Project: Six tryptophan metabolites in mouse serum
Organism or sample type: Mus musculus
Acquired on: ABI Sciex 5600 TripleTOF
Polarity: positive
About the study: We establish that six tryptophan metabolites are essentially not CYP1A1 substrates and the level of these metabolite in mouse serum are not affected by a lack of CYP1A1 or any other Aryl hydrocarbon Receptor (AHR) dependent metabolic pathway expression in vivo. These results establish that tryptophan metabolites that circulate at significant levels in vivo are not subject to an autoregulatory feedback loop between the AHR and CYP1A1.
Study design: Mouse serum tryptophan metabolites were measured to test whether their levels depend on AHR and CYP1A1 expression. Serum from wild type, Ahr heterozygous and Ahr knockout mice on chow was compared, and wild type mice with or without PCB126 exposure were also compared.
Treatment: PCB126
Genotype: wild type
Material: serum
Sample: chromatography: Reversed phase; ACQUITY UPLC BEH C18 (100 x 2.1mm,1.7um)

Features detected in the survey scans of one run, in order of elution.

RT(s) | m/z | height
1038 | 329.248 | 2.8e5
1038 | 311.237 | 1.5e4
1038 | 385.167 | 1.2e4
1038 | 711.541 | 1.0e4
1038 | 373.213 | 9.8e3
1038 | 367.194 | 5.6e3
1038 | 305.247 | 4.8e3
1038 | 790.558 | 3.8e3
1038 | 812.539 | 3.7e3
1038 | 383.166 | 3.2e3
1038 | 846.549 | 2.0e3
1041 | 336.327 | 2.7e4
1041 | 336.279 | 8.3e3
1041 | 586.413 | 2.8e3
1041 | 367.270 | 2.2e3
1041 | 83.997 | 2.0e3
1043 | 689.559 | 1.8e4
1043 | 359.316 | 3.6e3
1043 | 341.305 | 3.2e3
1043 | 358.309 | 2.7e3
1045 | 255.232 | 1.8e4
1045 | 237.222 | 1.1e4
1045 | 352.178 | 4.3e3
1045 | 343.263 | 3.1e3
1045 | 383.367 | 2.1e3
1055 | 336.278 | 4.8e3
1055 | 361.274 | 1.9e3
1057 | 603.293 | 9.9e3
1057 | 643.285 | 4.6e3
1060 | 621.303 | 5.8e3
1060 | 548.301 | 2.8e3
1062 | 269.227 | 7.8e3
1062 | 531.275 | 7.1e3
1062 | 286.229 | 4.3e3
1062 | 553.255 | 3.3e3
1069 | 338.342 | 1.1e5
1069 | 282.279 | 3.3e3
1069 | 363.163 | 2.8e3
1069 | 349.213 | 2.2e3
1072 | 305.248 | 6.5e4
1072 | 580.433 | 2.0e4
1072 | 287.237 | 6.4e3
1072 | 361.167 | 6.2e3
1072 | 360.324 | 4.1e3
1072 | 602.415 | 2.9e3
1072 | 675.675 | 2.1e3
1076 | 604.297 | 3.1e3
1076 | 579.293 | 2.5e3
1076 | 622.306 | 2.2e3
1079 | 552.402 | 1.5e4
1079 | 644.288 | 2.1e3
1086 | 790.523 | 3.5e3
1093 | 637.304 | 8.4e3
1093 | 659.286 | 8.1e3
1093 | 654.331 | 2.4e3
1095 | 574.384 | 4.8e3
1095 | 319.195 | 3.5e3
1095 | 370.257 | 2.7e3
1095 | 279.232 | 2.4e3
1095 | 874.535 | 2.1e3
1098 | 281.248 | 8.9e4
1098 | 701.559 | 6.6e4
1098 | 723.541 | 5.6e4
1098 | 263.237 | 5.1e4
1098 | 342.278 | 2.2e4
1098 | 337.168 | 2.0e4
1098 | 245.226 | 7.0e3
1098 | 325.211 | 5.1e3
1098 | 335.167 | 3.6e3
1098 | 335.221 | 3.4e3
1098 | 791.528 | 3.3e3
1098 | 852.553 | 2.6e3
1098 | 303.218 | 2.5e3
1098 | 436.340 | 2.3e3
1098 | 458.223 | 2.3e3
1098 | 500.482 | 2.2e3
1098 | 336.326 | 2.2e3
1098 | 627.430 | 2.1e3
1098 | 211.169 | 2.1e3
1098 | 367.336 | 2.1e3
1098 | 319.224 | 1.9e3
1098 | 225.185 | 1.9e3
1100 | 331.264 | 3.9e4
1100 | 313.274 | 9.9e3
1100 | 353.267 | 4.4e3
1100 | 379.244 | 3.9e3
1100 | 351.283 | 3.2e3
1100 | 578.417 | 2.7e3
1100 | 405.373 | 2.5e3
1100 | 391.284 | 2.5e3
1102 | 380.243 | 2.4e3
1102 | 387.183 | 2.1e3
1105 | 339.289 | 2.5e3
1107 | 357.300 | 5.9e3
1110 | 606.449 | 1.0e4
1110 | 496.421 | 2.8e3
1110 | 628.431 | 1.9e3
1112 | 457.350 | 2.8e3
1112 | 452.395 | 2.7e3
1119 | 510.355 | 2.3e3
